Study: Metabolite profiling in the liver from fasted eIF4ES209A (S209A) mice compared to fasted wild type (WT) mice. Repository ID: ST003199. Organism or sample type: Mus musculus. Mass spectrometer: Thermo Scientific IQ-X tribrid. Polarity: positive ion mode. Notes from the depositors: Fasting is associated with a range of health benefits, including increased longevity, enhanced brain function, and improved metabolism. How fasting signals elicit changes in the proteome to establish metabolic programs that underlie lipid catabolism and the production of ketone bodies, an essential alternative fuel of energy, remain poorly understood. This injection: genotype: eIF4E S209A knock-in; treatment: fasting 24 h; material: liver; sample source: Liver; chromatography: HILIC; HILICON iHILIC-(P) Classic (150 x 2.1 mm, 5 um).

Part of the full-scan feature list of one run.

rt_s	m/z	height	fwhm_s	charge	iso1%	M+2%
156	395.203	4.0e4	26	-	-	-
157	206.048	4.4e5	12	1	8	4
157	282.120	4.1e5	12	1	13	-
157	234.134	1.1e5	11	-	-	-
157	204.123	9.6e4	12	-	-	-
157	100.022	8.5e4	9	-	-	-
157	183.077	6.4e4	9	-	-	-
157	186.113	5.9e4	24	-	-	-
157	87.055	5.8e4	9	-	-	-
157	148.097	4.7e4	12	-	-	-
159	294.145	8.6e4	9	-	-	-
159	130.050	8.2e4	20	-	-	-
159	402.286	7.2e4	8	-	-	-
159	127.087	5.3e4	12	-	-	-
159	296.099	5.2e4	40	-	-	-
159	259.118	4.6e4	12	-	-	-
159	448.379	3.9e4	17	-	-	-
160	271.075	2.1e5	11	-	-	-
160	221.096	7.9e4	8	-	-	-
160	224.059	7.2e4	9	-	-	-
160	201.124	4.6e4	14	-	-	-
160	330.228	4.1e4	31	-	-	-
160	316.187	3.7e4	11	-	-	-
162	215.139	5.5e5	12	1	10	-
162	154.098	4.1e5	9	1	7	-
162	231.142	2.3e5	12	1	13	-
162	172.097	2.1e5	11	-	-	-
162	322.107	1.6e5	8	-	-	-
162	320.128	1.5e5	8	-	-	-
162	577.282	1.3e5	11	1	38	-
162	263.103	1.3e5	9	-	-	-
162	570.304	1.1e5	8	-	-	-
162	247.111	9.9e4	11	-	-	-
162	349.161	7.7e4	9	-	-	-
162	236.095	5.8e4	11	-	-	-
162	578.318	5.8e4	6	-	-	-
162	308.092	5.6e4	31	-	-	-
162	246.097	5.5e4	9	-	-	-
162	272.186	4.2e4	15	-	-	-
162	772.214	4.1e4	8	-	-	-
